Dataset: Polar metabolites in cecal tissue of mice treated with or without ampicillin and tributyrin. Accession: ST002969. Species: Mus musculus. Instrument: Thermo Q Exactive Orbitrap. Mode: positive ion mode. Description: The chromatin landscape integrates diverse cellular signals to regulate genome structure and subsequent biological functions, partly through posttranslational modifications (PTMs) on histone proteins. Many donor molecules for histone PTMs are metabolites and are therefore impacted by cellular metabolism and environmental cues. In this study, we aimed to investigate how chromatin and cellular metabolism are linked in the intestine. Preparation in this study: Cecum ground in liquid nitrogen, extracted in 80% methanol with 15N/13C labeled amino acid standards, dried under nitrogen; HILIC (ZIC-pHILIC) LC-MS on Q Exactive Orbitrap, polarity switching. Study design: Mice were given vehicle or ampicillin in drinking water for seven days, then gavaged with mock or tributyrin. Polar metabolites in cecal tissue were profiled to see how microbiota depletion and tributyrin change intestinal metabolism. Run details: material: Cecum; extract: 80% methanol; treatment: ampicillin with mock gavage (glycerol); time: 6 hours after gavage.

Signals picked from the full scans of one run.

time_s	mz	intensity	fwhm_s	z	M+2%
112	766.535	1.5e6	7	1	-
114	718.538	9.4e6	18	1	-
114	746.569	6.2e6	18	1	26
114	720.553	5.9e6	16	1	10
114	867.516	4.8e6	15	1	25
114	742.538	4.6e6	16	1	-
114	770.569	4.4e6	16	1	-
114	838.558	3.7e6	15	1	24
114	768.553	2.4e6	15	1	-
114	701.511	2.2e6	18	1	-
114	729.541	1.2e6	16	-	-
114	860.543	1.2e6	15	1	-
114	703.526	1.1e6	16	1	15
114	469.271	1.1e6	16	1	-
114	725.510	1.1e6	16	1	-
114	445.271	1.0e6	20	-	-
114	623.503	9.9e5	16	1	-
114	803.520	9.7e5	15	1	26
114	716.522	9.7e5	18	1	-
114	753.539	9.5e5	13	1	-
115	385.274	6.3e6	13	1	3
116	575.503	8.8e6	18	1	-
116	603.534	6.3e6	18	1	-
116	849.506	4.9e6	15	1	27
116	836.543	3.8e6	15	1	-
116	601.519	3.4e6	18	-	-
116	599.503	3.1e6	18	1	-
116	627.535	2.7e6	18	1	-
116	605.550	1.8e6	16	1	12
116	819.516	1.5e6	15	1	-
116	821.531	1.4e6	15	1	26
116	625.519	1.3e6	18	1	-
116	831.495	1.3e6	13	1	19
116	692.522	1.2e6	18	1	13
116	801.506	1.1e6	16	1	-
117	337.274	1.4e6	14	1	-
117	339.289	1.2e6	14	1	2
119	766.560	5.3e6	11	1	-
119	792.577	1.3e6	9	1	-
119	764.544	1.3e6	11	1	-
121	577.519	1.7e7	14	1	9
121	602.522	1.5e6	18	-	-
122	391.284	1.8e6	11	1	-
123	654.331	7.3e7	12	1	8
123	637.305	4.0e7	12	1	8
123	621.310	2.2e7	12	1	8
123	638.336	2.1e7	11	1	8
123	531.274	1.3e7	11	1	9
123	663.453	7.5e6	12	1	13
123	548.300	7.1e6	11	1	8
123	680.480	4.1e6	12	1	11
123	670.309	3.9e6	11	1	11
123	670.467	3.1e6	11	1	9
123	812.654	2.9e6	11	1	-
123	680.582	2.8e6	11	1	20
123	704.582	2.2e6	11	1	-
123	653.282	2.1e6	12	-	-
123	698.498	2.0e6	11	1	-
123	633.507	1.7e6	9	1	-
123	617.514	1.7e6	11	1	-
123	447.287	1.6e6	20	-	-
123	549.488	1.6e6	18	1	-
123	758.221	1.6e6	11	1	49
123	652.552	1.6e6	11	1	-
123	666.530	1.4e6	11	1	-
123	795.627	1.2e6	7	-	-
123	742.634	1.1e6	11	1	-
123	651.536	1.0e6	20	-	-
123	653.441	1.0e6	9	-	-
123	631.493	9.6e5	12	1	-
123	684.202	9.0e5	11	-	-
125	662.571	4.1e6	9	1	13
125	634.540	3.9e6	11	1	-
125	675.676	3.7e6	7	1	-
125	714.604	3.6e6	12	1	12
125	636.556	3.4e6	9	1	-
125	610.541	2.3e6	9	1	-
125	520.509	2.1e6	7	-	-
125	538.519	2.1e6	7	1	-
125	706.598	2.0e6	11	1	-
125	674.462	1.9e6	9	1	-
125	668.546	1.7e6	12	1	25
125	615.499	1.6e6	11	1	-
125	599.286	1.5e6	9	1	-
125	638.572	1.3e6	9	1	-
125	660.554	1.2e6	11	1	-
125	678.566	1.2e6	11	1	-
125	658.541	1.2e6	14	1	-
125	548.504	1.0e6	9	1	-
125	584.473	1.0e6	12	-	-
125	465.298	9.9e5	9	-	-
125	540.447	9.8e5	12	-	-
126	338.342	1.2e7	7	1	3
126	226.180	2.9e6	12	1	-
126	244.191	1.7e6	11	1	-
126	590.426	7.5e6	12	1	8
126	634.452	7.2e6	12	1	9
126	546.400	7.2e6	12	1	8
126	678.478	5.9e6	14	1	-
126	502.374	5.3e6	14	1	6
126	722.506	5.0e6	16	1	-
126	458.347	3.4e6	12	1	-
126	593.275	3.1e6	9	1	-
126	458.420	1.9e6	12	1	-
126	512.415	1.0e6	12	-	-
126	468.390	1.0e6	16	1	-
128	393.286	2.5e7	14	1	3
128	376.259	4.4e6	12	1	3
128	352.321	1.0e6	12	1	-
128	313.143	1.0e6	12	1	-
128	422.347	1.0e6	12	1	-
128	686.573	5.6e6	18	1	-
128	860.614	1.5e6	18	1	-
128	770.502	1.3e6	9	1	-
128	685.578	1.2e6	18	-	-
128	450.379	1.2e6	10	-	-
128	822.634	1.1e6	14	1	-
128	780.587	1.1e6	16	1	-
128	859.602	1.0e6	16	-	-
128	816.589	9.5e5	14	1	-
129	415.211	3.0e7	10	1	4
129	432.238	1.9e7	12	1	4
129	390.321	3.6e6	10	1	2
129	119.085	3.0e6	9	1	-
129	355.284	2.5e6	12	1	-
129	373.295	2.1e6	12	1	-
129	281.138	1.7e6	10	1	-
129	336.326	1.2e6	12	1	-
129	135.080	1.2e6	9	1	-
130	794.604	8.9e6	19	1	-
130	766.535	4.4e6	28	1	-
130	790.574	3.2e6	18	1	-
130	839.634	2.8e6	25	-	-
130	820.619	1.7e6	19	1	-
130	819.609	1.4e6	16	-	-
130	856.584	1.3e6	16	1	-
130	772.528	9.5e5	18	1	-
132	830.568	6.8e6	19	1	-
132	748.527	5.6e6	23	1	-
132	752.558	4.3e6	32	-	-
132	774.542	3.4e6	14	1	-
132	776.557	2.6e6	21	1	-
132	858.599	1.7e6	18	-	-
132	790.537	1.7e6	18	1	-
132	862.630	1.5e6	19	1	-
132	778.573	1.3e6	27	1	-
132	864.645	1.2e6	19	-	-
133	834.599	2.0e7	21	1	-
133	836.614	1.0e7	19	1	-
133	832.584	9.3e6	21	1	-
133	768.589	8.3e6	25	1	-
133	750.542	7.5e6	27	1	-
133	792.589	5.8e6	21	1	-
133	818.604	2.7e6	18	-	-
133	794.567	1.5e6	34	1	-
135	810.599	8.5e7	25	1	21
135	808.583	4.8e7	23	1	-
135	806.568	4.0e7	25	1	-
135	766.573	8.3e6	23	1	-
135	838.630	5.9e6	21	-	-
135	770.604	5.1e6	25	1	-
135	804.553	3.3e6	23	1	-
135	796.619	2.8e6	25	1	24
135	792.552	2.2e6	25	-	-
135	840.641	1.4e6	23	-	-
135	822.599	1.2e6	19	-	-
137	782.568	1.3e8	25	1	-
137	784.583	9.6e7	25	1	-
137	780.553	2.2e7	25	1	-
137	772.584	5.4e6	27	1	-
137	745.593	4.1e6	27	-	-
137	796.583	2.4e6	28	1	-
137	772.619	2.1e6	30	1	-
137	764.558	1.8e6	23	1	-
137	755.541	1.7e6	23	-	-
137	765.525	1.4e6	21	-	-
137	815.633	1.1e6	28	-	-
139	742.574	5.0e6	28	1	-
139	774.597	2.5e6	28	1	-
139	753.561	2.4e6	28	1	23
139	793.556	1.2e6	21	-	-
139	798.598	1.1e6	27	1	-
140	758.568	2.4e8	25	1	-
140	786.599	9.9e7	28	1	24
140	756.553	2.8e7	25	1	-
140	744.589	8.9e6	28	-	-
140	724.527	5.7e6	32	-	-
140	768.552	5.7e6	29	1	-
140	754.537	3.7e6	23	-	-
140	814.627	2.6e6	27	-	-
140	764.521	2.2e6	27	-	-
140	718.574	2.1e6	25	-	-
140	778.537	1.6e6	23	-	-
142	760.583	1.4e8	27	1	12
142	732.553	3.4e7	23	1	-
142	740.522	2.3e6	25	1	-
142	726.542	2.2e6	29	1	-
142	716.522	1.7e6	23	1	-
142	728.557	1.6e6	34	1	-
142	716.557	1.2e6	27	-	-
